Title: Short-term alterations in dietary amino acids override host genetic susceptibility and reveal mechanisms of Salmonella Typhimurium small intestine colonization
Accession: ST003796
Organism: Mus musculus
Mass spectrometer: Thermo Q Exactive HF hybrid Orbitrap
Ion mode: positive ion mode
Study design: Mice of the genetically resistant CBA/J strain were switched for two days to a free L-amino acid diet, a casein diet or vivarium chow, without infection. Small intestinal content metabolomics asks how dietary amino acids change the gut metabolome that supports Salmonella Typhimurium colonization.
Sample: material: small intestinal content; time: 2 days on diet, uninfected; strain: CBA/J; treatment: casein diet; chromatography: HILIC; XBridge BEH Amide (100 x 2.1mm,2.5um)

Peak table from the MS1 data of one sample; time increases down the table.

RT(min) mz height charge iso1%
7.10 522.3072 6.1e5 - -
7.11 546.2982 6.4e5 2 39
7.11 254.1110 1.4e6 1 11
7.12 118.0861 1.3e6 - -
7.12 489.2665 1.0e6 - -
7.12 233.1325 5.7e5 - -
7.12 400.2188 5.4e5 - -
7.12 704.3820 2.7e6 1 32
7.12 471.2560 1.9e6 1 22
7.12 705.4287 1.3e6 1 36
7.12 444.3178 1.1e6 1 21
7.12 726.3640 1.0e6 1 38
7.12 258.1448 6.9e5 - -
7.12 467.2499 1.4e6 - -
7.12 331.1973 1.0e6 1 20
7.12 894.0184 9.6e5 - -
7.12 644.3360 8.9e5 1 29
7.13 269.1243 2.1e6 1 13
7.13 402.2345 1.4e6 - -
7.13 515.2822 7.7e5 1 26
7.13 556.1549 7.0e5 1 19
7.13 187.1078 6.9e5 - -
7.13 472.3491 6.5e5 1 29
7.13 737.4189 5.9e5 1 46
7.14 401.3121 3.0e6 1 23
7.14 393.2493 1.2e6 1 21
7.14 303.1298 6.0e5 - -
7.14 311.1235 2.2e6 1 18
7.14 418.2294 6.5e5 1 18
7.15 388.2188 1.1e6 1 18
7.15 343.1592 6.6e5 - -
7.15 211.1053 5.3e5 - -
7.15 465.2819 1.5e6 1 30
7.16 840.5183 6.5e5 1 46
7.16 342.1564 3.1e6 - -
7.16 247.1288 2.1e6 - -
7.16 347.1923 2.0e6 1 18
7.16 709.9396 1.5e6 2 86
7.16 504.3178 1.2e6 - -
7.16 357.2130 1.1e6 1 19
7.17 430.3023 2.2e6 - -
7.17 310.1397 1.2e6 - -
7.17 84.0812 6.9e5 - -
7.18 414.2345 6.8e5 1 19
7.19 198.0873 3.0e6 1 9
7.19 373.2808 2.8e6 - -
7.19 303.1662 2.4e6 1 14
7.19 614.8518 6.5e5 1 21
7.19 611.8102 6.4e5 2 61
7.19 640.4390 4.0e6 1 35
7.19 318.1659 2.8e6 - -
7.19 677.3349 9.2e5 1 34
7.19 700.4599 8.5e5 1 39
7.19 658.4248 5.7e5 1 31
7.20 294.2176 1.9e6 - -
7.20 259.0925 8.6e5 1 10
7.20 433.2292 6.9e5 1 19
7.21 314.1709 2.0e6 - -
7.21 288.1553 1.7e6 1 14
7.21 449.2241 1.6e6 1 19
7.21 304.1500 1.6e6 - -
7.21 578.2601 1.2e6 - -
7.21 362.1919 7.7e5 - -
7.21 312.1109 7.3e5 1 17
7.21 348.1764 2.4e6 1 16
7.21 269.1132 1.4e6 1 13
7.22 173.0922 4.0e6 - -
7.23 407.2652 1.4e6 1 23
7.24 330.1658 1.2e6 1 17
7.25 472.3242 1.1e6 1 29
7.25 376.1713 1.3e6 1 17
7.25 743.3931 7.0e5 1 40
7.26 260.1605 1.8e6 - -
7.26 564.3198 7.3e5 - -
7.26 470.3337 1.9e6 - -
7.26 401.2870 1.8e6 1 20
7.26 169.0972 8.8e5 - -
7.26 270.1447 5.5e5 - -
7.26 306.1659 9.7e5 1 14
7.27 563.3167 3.7e6 2 57
7.27 660.3562 1.9e6 - -
7.27 391.2185 7.5e5 - -
7.27 616.3301 6.6e5 1 20
7.28 74.0964 3.5e6 - -
7.28 320.1816 1.2e6 1 16
7.28 437.2394 9.3e5 1 23
7.29 413.2029 2.1e6 1 23
7.29 569.4021 1.0e6 1 31
7.29 522.8061 8.8e5 2 67
7.29 745.4457 8.7e5 2 93
7.29 661.3598 6.7e5 1 27
7.29 682.3381 5.9e5 1 36
7.29 531.3138 5.6e5 - -
7.29 722.3353 5.4e5 1 31
7.30 359.2651 2.7e6 1 18
7.30 496.2877 1.1e6 - -
7.30 244.1293 1.8e6 - -
7.30 688.3624 1.1e6 1 35
7.31 296.1241 1.1e6 1 16
7.31 597.8638 6.9e5 2 60
7.32 278.1169 2.7e6 1 12
7.33 587.4126 1.7e6 1 32
7.33 670.3339 1.4e6 1 35
7.33 419.2135 9.8e5 - -
7.33 247.1289 2.6e6 - -
7.33 343.1975 7.3e5 - -
7.34 316.1503 2.1e6 1 14
7.34 667.2932 6.0e5 1 32
7.35 290.1709 5.6e5 - -
7.36 854.4726 1.1e6 1 46
7.36 559.3561 7.0e5 1 26
7.36 431.2136 6.2e5 1 20
7.37 340.1978 1.3e6 1 17
7.38 233.1132 2.6e6 1 10
7.38 531.2771 9.7e5 1 30
7.38 232.1292 1.9e6 1 13
7.38 379.1643 1.3e6 1 15
7.38 366.2135 9.2e5 - -
7.38 533.2929 8.4e5 - -
7.38 618.3084 6.2e5 1 38
7.38 262.1285 5.9e5 - -
7.38 457.2403 5.6e5 - -
7.38 474.2557 5.3e5 1 25
7.39 262.1397 1.6e6 - -
7.39 798.2970 8.5e5 1 34
7.39 374.2033 7.6e5 - -
7.39 506.2279 7.3e5 - -
7.40 444.3179 1.1e6 - -
7.40 280.1390 2.1e6 1 14
7.40 303.1661 2.0e6 - -
7.40 977.0781 1.9e6 2 101
7.40 112.0504 1.6e6 - -
7.40 456.3178 8.7e5 - -
7.41 121.0688 3.4e6 1 16
7.41 503.2974 2.3e6 1 26
7.41 276.1553 2.0e6 - -
7.41 362.1919 1.3e6 1 20
7.41 84.0448 6.0e5 - -
7.41 162.0761 5.7e5 - -
7.42 333.1766 2.1e6 1 15
7.42 812.4232 7.2e5 1 48
7.42 269.1132 6.5e5 - -
7.42 103.0584 6.0e5 - -
7.42 458.2508 5.3e5 - -
7.42 978.0811 1.2e6 1 15
7.42 175.0714 8.9e5 - -
7.43 288.1552 1.6e6 1 18
7.43 374.1820 5.4e5 - -
7.44 148.0427 1.7e6 1 6
7.44 749.4234 1.5e6 1 18
7.44 444.2928 5.8e5 - -
7.44 404.2138 7.0e5 1 18
7.44 345.1879 5.9e5 - -
7.44 686.3212 5.4e5 2 79
7.44 497.2718 5.4e5 - -
7.45 588.2985 8.2e5 1 32
7.45 500.3466 7.7e5 - -
7.45 690.3846 5.7e5 1 39
7.45 749.7568 1.1e6 - -
7.45 344.0617 7.7e5 - -
7.45 750.0911 6.4e5 - -
7.45 494.2971 5.6e5 - -
7.46 389.2028 9.6e5 - -
7.46 834.4896 8.6e5 1 64
7.46 614.3142 8.4e5 - -
7.47 520.2613 1.2e6 - -
7.47 749.0884 1.1e6 - -
7.47 323.0830 6.8e5 - -
7.47 503.2612 1.5e6 - -
7.47 813.4484 7.1e5 1 25
7.47 685.8689 5.3e5 - -
7.47 530.3297 1.6e6 1 23
7.47 564.3139 1.3e6 1 43
7.47 834.9910 8.0e5 - -
7.47 430.3023 7.7e5 1 26
7.47 647.3544 6.9e5 1 32
7.47 272.1716 5.4e5 - -
7.48 644.3722 1.4e6 - -
7.48 329.1817 1.1e6 - -
7.48 533.2388 2.4e6 1 23
7.48 555.2207 1.3e6 1 23
7.48 334.1606 1.3e6 1 16
7.48 377.2029 8.1e5 - -
7.48 812.9482 7.2e5 1 43
7.49 316.1502 1.1e6 - -
7.49 521.2930 9.1e5 - -
7.49 405.1978 6.2e5 1 18
7.50 331.1974 7.3e5 1 16
7.50 752.8166 5.9e5 2 70
7.50 416.2137 5.7e5 1 23
7.50 306.1658 1.1e6 - -
7.50 361.2079 5.7e5 - -
7.51 347.1560 2.9e6 1 15
7.51 405.2277 2.2e6 1 20
7.51 902.4828 1.0e6 1 49
7.51 503.2458 8.4e5 1 22
7.51 924.4644 7.1e5 1 48
7.51 603.3095 5.8e5 1 33
7.51 439.1823 5.8e5 1 25
7.51 493.2405 5.5e5 - -
